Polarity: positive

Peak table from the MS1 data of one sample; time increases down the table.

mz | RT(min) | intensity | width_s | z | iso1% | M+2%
867.702 | 17.70 | 6.1e0 | 5 | - | - | -
526.544 | 17.71 | 3.5e1 | 10 | - | - | -
534.505 | 17.71 | 2.5e1 | 5 | - | - | -
631.607 | 17.71 | 2.1e1 | 6 | - | - | -
508.479 | 17.71 | 1.8e1 | 6 | - | - | -
708.730 | 17.71 | 1.7e1 | 3 | - | - | -
528.562 | 17.71 | 1.2e1 | 7 | - | - | -
540.546 | 17.72 | 3.3e1 | 8 | - | - | -
562.530 | 17.72 | 3.2e1 | 3 | - | - | -
577.551 | 17.72 | 2.7e1 | 6 | - | - | -
273.167 | 17.72 | 2.7e1 | 3 | - | - | -
589.551 | 17.72 | 2.4e1 | 4 | - | - | -
603.563 | 17.72 | 2.2e1 | 5 | - | - | -
229.144 | 17.72 | 1.7e1 | 6 | - | - | -
702.706 | 17.72 | 1.7e1 | 3 | - | - | -
506.467 | 17.72 | 1.5e1 | 8 | - | - | -
640.590 | 17.72 | 1.4e1 | 8 | - | - | -
480.457 | 17.72 | 9.1e0 | 5 | - | - | -
538.539 | 17.72 | 3.5e1 | 18 | - | - | -
536.518 | 17.72 | 3.4e1 | 6 | - | - | -
469.934 | 17.72 | 2.7e1 | 4 | - | - | -
560.510 | 17.72 | 2.2e1 | 5 | - | - | -
649.652 | 17.72 | 2.0e1 | 5 | - | - | -
102.127 | 17.72 | 1.1e1 | 4 | - | - | -
651.565 | 17.72 | 1.1e1 | 5 | - | - | -
500.521 | 17.72 | 7.2e0 | 5 | - | - | -
539.533 | 17.73 | 2.0e1 | 8 | - | - | -
494.472 | 17.73 | 1.8e1 | 3 | - | - | -
544.473 | 17.73 | 9.4e0 | 3 | - | - | -
111.021 | 17.73 | 7.0e0 | 3 | - | - | -
646.632 | 17.74 | 3.4e1 | 6 | - | - | -
413.279 | 17.74 | 2.7e1 | 5 | - | - | -
644.602 | 17.74 | 2.7e1 | 4 | - | - | -
547.490 | 17.74 | 2.3e1 | 4 | - | - | -
520.480 | 17.74 | 1.8e1 | 8 | - | - | -
257.142 | 17.74 | 1.6e1 | 3 | - | - | -
689.699 | 17.74 | 1.1e1 | 5 | - | - | -
576.548 | 17.75 | 3.5e1 | 11 | - | - | -
672.639 | 17.75 | 2.0e1 | 5 | - | - | -
572.511 | 17.75 | 1.8e1 | 3 | - | - | -
